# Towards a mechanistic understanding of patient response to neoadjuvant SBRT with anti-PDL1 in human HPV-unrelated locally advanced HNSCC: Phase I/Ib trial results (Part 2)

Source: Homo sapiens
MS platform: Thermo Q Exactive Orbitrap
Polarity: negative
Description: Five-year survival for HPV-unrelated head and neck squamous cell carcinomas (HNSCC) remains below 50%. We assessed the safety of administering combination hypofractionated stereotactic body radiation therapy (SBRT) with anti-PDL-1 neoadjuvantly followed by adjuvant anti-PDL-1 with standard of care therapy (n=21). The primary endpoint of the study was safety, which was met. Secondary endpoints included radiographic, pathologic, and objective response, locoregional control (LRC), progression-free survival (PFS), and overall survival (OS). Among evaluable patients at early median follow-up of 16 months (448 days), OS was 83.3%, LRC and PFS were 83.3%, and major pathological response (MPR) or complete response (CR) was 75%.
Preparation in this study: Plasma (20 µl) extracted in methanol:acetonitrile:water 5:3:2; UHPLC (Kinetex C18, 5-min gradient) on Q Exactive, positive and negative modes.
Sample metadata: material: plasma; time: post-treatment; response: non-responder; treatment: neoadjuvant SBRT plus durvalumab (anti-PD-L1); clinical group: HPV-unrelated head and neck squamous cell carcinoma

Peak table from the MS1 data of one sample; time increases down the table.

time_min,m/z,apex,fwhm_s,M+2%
1.94,776.545,1.1e4,11,-
1.94,856.607,8.4e3,12,-
1.94,802.561,8.1e3,10,-
1.94,174.121,7.3e3,5,-
1.95,129.091,1.4e5,3,-
1.95,255.160,7.1e4,4,-
1.95,283.191,5.5e4,6,-
1.95,788.545,3.9e4,13,-
1.95,268.192,2.1e4,7,-
1.95,180.033,1.4e4,10,-
1.95,733.550,1.1e4,10,-
1.95,180.077,9.1e3,9,-
1.95,329.288,8.2e3,5,-
1.95,161.913,7.1e3,5,-
1.96,309.174,1.6e5,2,-
1.96,279.164,8.8e4,3,-
1.96,141.091,7.9e4,3,-
1.96,152.034,4.5e4,3,-
1.96,269.176,2.5e4,8,-
1.96,391.316,8.7e3,7,-
1.96,147.055,7.1e3,5,-
1.97,305.216,1.2e5,3,-
1.97,215.165,1.0e5,2,-
1.97,480.309,9.1e4,6,-
1.97,557.320,3.7e4,5,-
1.97,608.318,2.4e4,3,-
1.97,612.261,2.1e4,4,-
1.97,155.045,1.3e4,7,-
1.97,624.291,8.8e3,2,-
1.97,168.077,7.8e3,5,-
1.97,152.082,7.0e3,3,-
1.97,123.066,6.1e3,3,-
1.97,131.060,5.9e3,4,-
1.98,530.302,1.4e5,3,32
1.98,421.227,9.0e4,1,-
1.98,353.200,7.5e4,2,-
1.98,183.010,1.5e4,4,-
1.99,199.133,1.7e5,3,-
1.99,213.149,6.6e4,6,-
1.99,323.190,3.9e4,1,-
1.99,112.987,2.6e4,7,-
1.99,285.207,2.1e4,5,-
1.99,366.165,2.0e4,11,-
1.99,367.215,1.7e4,3,-
1.99,341.174,1.6e4,10,-
1.99,366.221,1.3e4,10,-
1.99,425.185,1.1e4,8,-
1.99,412.171,9.9e3,8,-
1.99,391.306,9.5e3,5,-
1.99,443.196,9.4e3,6,-
1.99,367.261,8.7e3,10,-
1.99,306.201,7.4e3,5,-
1.99,446.170,7.4e3,5,-
1.99,257.176,1.1e5,3,-
1.99,270.208,7.9e4,3,-
1.99,177.091,2.2e4,3,-
1.99,307.195,1.7e4,2,-
2.02,580.362,1.1e5,3,-
2.02,556.317,2.3e4,3,-
2.02,128.010,1.2e4,5,-
2.02,391.289,1.1e4,9,-
2.02,583.336,9.1e3,3,-
2.02,343.212,7.2e3,3,-
2.03,229.180,2.0e4,2,-
2.03,167.107,1.5e4,3,-
2.03,237.149,6.8e3,3,-
2.04,131.011,1.9e4,2,-
2.04,218.104,6.1e3,5,-
2.05,143.107,1.1e5,4,-
2.05,405.268,1.8e4,2,-
2.06,271.191,2.9e4,2,-
2.06,816.531,9.3e3,11,-
2.07,293.176,9.6e4,2,-
2.07,282.207,4.8e4,4,-
2.07,129.032,2.5e4,3,-
2.09,193.072,1.2e4,6,-
2.10,128.011,9.0e4,3,-
2.10,227.165,8.2e4,2,-
2.11,411.170,3.2e4,18,-
2.12,453.271,1.0e5,29,-
2.12,365.218,7.6e4,20,-
2.12,164.082,2.4e4,3,-
2.13,220.047,2.1e4,5,-
2.13,176.093,2.1e4,5,-
2.13,114.018,3.5e4,4,-
2.13,164.029,2.8e4,3,-
2.13,108.008,2.6e4,5,-
2.13,136.033,2.3e4,4,-
2.13,124.033,2.1e4,4,-
2.14,459.202,1.4e5,3,-
2.14,473.217,4.9e4,3,-
2.14,443.242,2.7e4,6,-
2.14,126.018,2.7e4,3,-
2.14,215.104,2.4e4,4,-
2.15,454.273,3.2e4,16,-
2.15,206.068,2.1e4,4,-
2.16,114.008,1.6e5,4,-
2.17,211.062,5.6e4,19,-
2.17,295.807,5.5e4,14,-
2.17,164.057,4.0e4,22,-
2.17,204.088,3.8e4,6,-
2.17,176.033,3.5e4,5,-
2.17,240.100,3.4e4,6,-
2.17,239.032,2.9e4,4,-
2.17,251.105,2.7e4,6,-
2.17,160.038,1.7e5,19,-
2.17,99.990,1.7e5,4,-
2.17,132.006,1.7e5,20,-
2.17,105.032,1.7e5,18,-
2.17,160.014,1.6e5,15,-
2.17,189.041,1.5e5,20,-
2.17,96.019,1.5e5,14,-
2.17,115.014,1.5e5,11,-
2.17,121.039,1.5e5,22,-
2.17,140.009,1.4e5,8,-
2.17,204.052,1.4e5,14,-
2.17,133.039,1.4e5,22,-
2.17,100.014,1.4e5,9,-
2.17,97.039,1.4e5,29,-
2.17,196.026,1.4e5,18,-
2.17,202.073,1.3e5,22,-
2.17,164.045,1.3e5,15,-
2.17,126.030,1.3e5,15,-
2.17,201.052,1.2e5,21,-
2.17,105.008,1.2e5,10,-
2.17,67.029,1.2e5,19,-
2.17,176.020,1.2e5,13,-
2.17,176.057,1.2e5,22,-
2.17,119.047,1.2e5,21,-
2.17,185.033,1.1e5,13,-
2.17,216.052,1.1e5,15,-
2.17,139.025,1.1e5,14,-
2.17,137.034,1.0e5,15,-
2.17,229.047,1.0e5,21,-
2.17,75.007,1.0e5,6,-
2.17,214.036,1.0e5,20,-
2.17,77.013,1.0e5,13,-
2.17,137.022,1.0e5,13,-
2.17,148.038,9.9e4,19,-
2.17,167.020,9.8e4,14,-
2.17,84.008,9.5e4,16,-
2.17,210.053,9.5e4,21,-
2.17,165.004,9.5e4,15,-
2.17,125.034,9.5e4,19,-
2.17,85.003,9.3e4,14,-
2.17,182.010,8.8e4,13,-
2.17,201.041,8.5e4,12,-
2.17,140.045,8.4e4,14,-
2.17,170.035,8.3e4,18,-
2.17,189.077,8.3e4,16,-
2.17,191.056,7.9e4,15,-
2.17,150.017,7.9e4,13,-
2.17,172.051,7.7e4,21,-
2.17,152.045,7.6e4,14,-
2.17,176.045,7.5e4,13,-
2.17,145.998,7.5e4,14,-
2.17,185.021,7.4e4,13,-
2.17,209.021,7.3e4,13,-
2.17,192.015,7.3e4,5,-
2.17,109.014,7.2e4,13,-
2.17,164.033,7.1e4,13,-
2.17,197.021,7.0e4,19,-
2.17,219.042,6.5e4,18,-
2.17,179.020,6.5e4,14,-
2.17,228.052,6.5e4,15,-
2.17,124.998,6.4e4,14,-
2.17,166.025,6.3e4,15,-
2.17,212.045,6.3e4,18,-
2.17,185.010,6.2e4,12,-
2.17,162.017,6.1e4,11,-
2.17,152.009,6.0e4,16,-
2.17,250.048,6.0e4,16,-
2.17,180.040,5.8e4,21,-
2.17,226.036,5.7e4,13,-
2.17,113.034,5.7e4,14,-
2.17,189.052,5.7e4,20,-
2.17,192.052,5.6e4,14,-
2.17,206.031,5.5e4,15,-
2.17,127.014,5.5e4,14,-
2.17,188.033,5.4e4,11,-
2.17,199.049,5.4e4,21,-
2.17,154.025,5.4e4,9,-
2.17,231.063,5.3e4,14,-
2.17,112.998,5.3e4,13,-
2.17,178.036,5.2e4,14,-
2.17,72.992,5.0e4,21,-
2.17,125.009,5.0e4,18,-
2.17,266.079,4.9e4,24,-
2.17,189.028,4.9e4,13,-
2.17,253.809,4.9e4,20,-
2.17,218.068,4.8e4,20,-
2.17,203.068,4.7e4,16,-
2.17,116.011,4.6e4,14,-
2.17,213.041,4.6e4,14,-
2.17,139.014,4.5e4,15,-
2.17,217.047,4.5e4,23,-
2.17,232.037,4.4e4,9,-
2.17,211.049,4.4e4,10,-
2.17,83.995,4.2e4,10,-
2.17,198.029,4.2e4,20,-
2.17,175.036,4.1e4,15,-
2.17,249.053,4.1e4,21,-
2.17,255.063,4.1e4,23,-
2.17,112.014,3.8e4,20,-
2.17,175.049,3.8e4,11,-
2.17,253.048,3.8e4,16,-
2.17,81.008,3.7e4,13,-
2.17,254.043,3.5e4,18,-
2.17,214.048,3.4e4,7,-
2.18,121.003,1.7e5,14,-
2.18,123.006,1.6e5,13,-
2.18,109.998,1.3e5,11,-
2.18,156.019,1.3e5,9,-
2.18,187.025,1.2e5,14,-
2.18,115.029,1.0e5,19,-
2.18,168.043,9.7e4,17,-
2.18,173.009,8.9e4,13,-
2.18,149.022,6.7e4,14,-
2.18,195.030,6.7e4,10,-
2.18,137.009,6.1e4,14,-
2.18,100.003,6.0e4,16,-
2.18,136.998,6.0e4,10,-
2.18,264.064,5.7e4,17,-
2.18,127.016,5.6e4,18,-
2.18,168.019,5.6e4,14,-
2.18,179.023,5.2e4,12,-
2.18,236.057,4.9e4,10,-
2.18,172.014,4.5e4,15,-
2.18,173.029,4.0e4,18,-
2.18,83.000,4.0e4,11,-
2.18,208.050,3.9e4,3,-
2.18,114.029,3.8e4,7,-
2.18,196.038,3.8e4,20,-
2.18,247.073,3.7e4,19,-
2.18,215.057,3.5e4,5,-
2.18,238.073,2.7e4,2,-
2.19,91.005,3.6e4,18,-
2.19,172.070,3.4e4,5,-
2.20,165.020,1.5e5,12,-
2.20,193.026,1.3e5,20,-
2.20,252.064,8.5e4,21,-
2.20,208.037,7.4e4,20,-
2.20,175.044,6.2e4,21,-
2.20,109.027,5.2e4,14,-
2.20,157.027,5.1e4,7,-
2.20,131.023,4.1e4,5,-
2.20,228.063,4.0e4,19,-
2.20,231.042,2.9e4,3,-
2.21,256.059,3.4e4,8,-
2.22,135.019,1.8e5,22,-
2.22,106.016,1.7e5,12,-
2.22,173.033,1.4e5,21,-
2.22,129.019,1.3e5,18,-
2.22,187.036,9.6e4,15,-
2.22,237.053,9.6e4,21,-
2.22,179.056,7.8e4,22,-
2.22,199.025,6.8e4,16,-
2.22,122.011,6.5e4,13,-
2.22,243.063,6.1e4,22,-
2.22,131.024,4.4e4,4,-
2.22,135.006,4.3e4,12,-
2.22,174.053,4.2e4,22,-
2.22,181.015,4.2e4,9,-
2.22,151.014,4.1e4,22,-
2.22,164.009,3.8e4,10,-
2.22,137.993,3.7e4,11,-
2.22,103.012,3.7e4,12,-
2.22,151.061,3.6e4,19,-
2.22,263.080,3.6e4,5,-
2.22,117.032,3.3e4,12,-
2.22,88.005,3.2e4,5,-
2.22,224.045,3.1e4,3,-
2.22,225.052,1.7e5,21,-
2.22,211.037,1.4e5,21,-
2.22,210.041,1.4e5,21,-
2.22,169.026,1.3e5,15,-
2.22,197.046,1.3e5,18,-
2.22,223.037,1.2e5,18,-
2.22,222.053,1.2e5,19,-
2.22,158.022,1.2e5,19,-
2.22,214.073,1.1e5,22,-
2.22,215.068,1.1e5,21,-
2.22,188.020,1.1e5,20,-
2.22,192.031,1.1e5,19,-
2.22,215.032,1.0e5,21,-
2.22,200.021,1.0e5,19,-
2.22,224.068,1.0e5,19,-
2.22,239.068,9.9e4,21,-
2.22,172.038,9.7e4,22,-
2.22,206.046,9.3e4,20,-
2.22,187.049,8.9e4,21,-
2.22,154.040,8.5e4,20,-
2.22,224.057,8.5e4,20,-
2.22,238.048,8.3e4,20,-
2.22,140.012,8.2e4,11,-
2.22,199.062,8.1e4,21,-
2.22,222.041,7.8e4,16,-
2.22,156.043,7.6e4,18,-
2.22,240.063,7.4e4,13,-
2.22,171.018,7.4e4,12,-
2.22,161.033,6.9e4,13,-
2.22,153.019,6.3e4,11,-
2.22,227.032,6.1e4,14,-
2.22,251.068,5.6e4,20,-
2.22,220.037,5.6e4,15,-
2.22,226.048,5.1e4,13,-
2.22,220.062,4.7e4,22,-
2.22,235.037,4.6e4,22,-
2.22,150.041,3.9e4,13,-
2.22,238.073,3.3e4,6,-
2.22,268.059,3.2e4,11,-
2.23,221.057,1.7e5,20,-
2.23,246.053,5.9e4,12,-
2.23,224.032,5.2e4,12,-
2.23,162.053,4.1e4,16,-
2.23,194.021,3.6e4,5,-
2.23,180.018,3.4e4,8,-
2.24,128.024,1.6e5,12,-
2.24,91.012,1.5e5,18,-
2.24,104.011,1.5e5,13,-
2.24,94.011,8.5e4,20,-
2.24,104.000,5.1e4,11,-
2.24,92.013,4.9e4,20,-
2.24,191.020,4.1e4,15,-
2.24,215.057,3.1e4,7,-
2.25,181.051,1.7e5,20,-
2.25,187.062,1.6e5,22,-
2.25,142.022,1.3e5,18,-
2.25,208.062,1.1e5,20,-
2.25,117.027,1.1e5,18,-
2.25,181.026,1.0e5,21,-
2.25,160.033,8.2e4,21,-
2.25,226.073,7.8e4,14,-
2.25,148.001,7.4e4,11,-
2.25,208.026,7.4e4,20,-
2.25,196.050,7.3e4,19,-
2.25,248.069,7.1e4,20,-
2.25,241.048,6.9e4,13,-
2.25,197.034,6.8e4,21,-
2.25,157.027,6.8e4,6,-
2.25,203.057,6.5e4,23,-
2.25,233.058,6.5e4,19,-
2.25,184.050,6.4e4,12,-
2.25,135.042,5.9e4,22,-
2.25,184.038,5.3e4,17,-
2.25,124.026,4.3e4,18,-
2.25,212.021,4.3e4,19,-
2.25,261.064,4.0e4,19,-
2.25,158.059,7.5e4,20,-
2.25,209.046,4.0e4,20,-
2.25,226.060,3.1e4,4,-
2.26,193.039,4.8e4,8,-
2.27,179.035,9.4e4,11,-
2.27,234.053,7.7e4,20,-
2.27,141.029,4.8e4,16,-
2.27,182.034,4.8e4,18,-
2.27,214.048,3.5e4,6,-
2.27,197.065,3.5e4,5,-
2.27,240.052,3.4e4,5,-
2.27,236.032,2.8e4,2,-
2.29,181.039,4.8e4,10,-
2.29,208.050,4.6e4,7,-
2.29,195.054,4.2e4,15,-
2.29,147.049,3.3e4,3,-
2.29,214.060,3.0e4,4,-
2.29,183.018,2.4e4,2,-
2.30,262.084,5.8e4,19,-
2.30,159.049,5.5e4,14,-
2.30,157.038,4.9e4,19,-
2.30,198.053,4.9e4,20,-
2.30,260.069,4.1e4,19,-
2.30,132.043,3.8e4,17,-
2.30,178.049,3.3e4,3,-
2.30,134.011,3.2e4,7,-
2.30,185.070,2.9e4,15,-
2.31,96.031,4.9e4,13,-
2.31,88.005,3.0e4,4,-
2.31,305.197,5.5e4,21,-
2.31,243.100,3.6e4,6,-
2.31,826.560,3.5e4,5,-
2.31,129.045,3.1e4,14,-
2.32,533.406,3.9e4,6,-
2.32,181.035,3.6e4,3,-
2.32,193.051,3.4e4,9,-
2.32,198.065,3.3e4,9,-
2.32,278.116,2.8e4,4,-
2.33,199.073,1.5e5,20,-
2.33,183.054,1.2e5,20,-
2.33,145.038,1.2e5,21,-
2.33,171.054,7.5e4,19,-
2.33,183.050,6.0e4,14,-
2.33,187.045,5.6e4,19,-
2.33,194.021,4.8e4,10,-
2.33,203.044,3.5e4,3,-
2.33,83.000,3.5e4,3,-
2.33,278.079,2.9e4,11,-
2.35,524.277,3.7e4,2,-
2.35,161.022,3.0e4,2,-
2.36,187.081,2.5e4,3,-
2.36,164.028,2.2e4,3,-
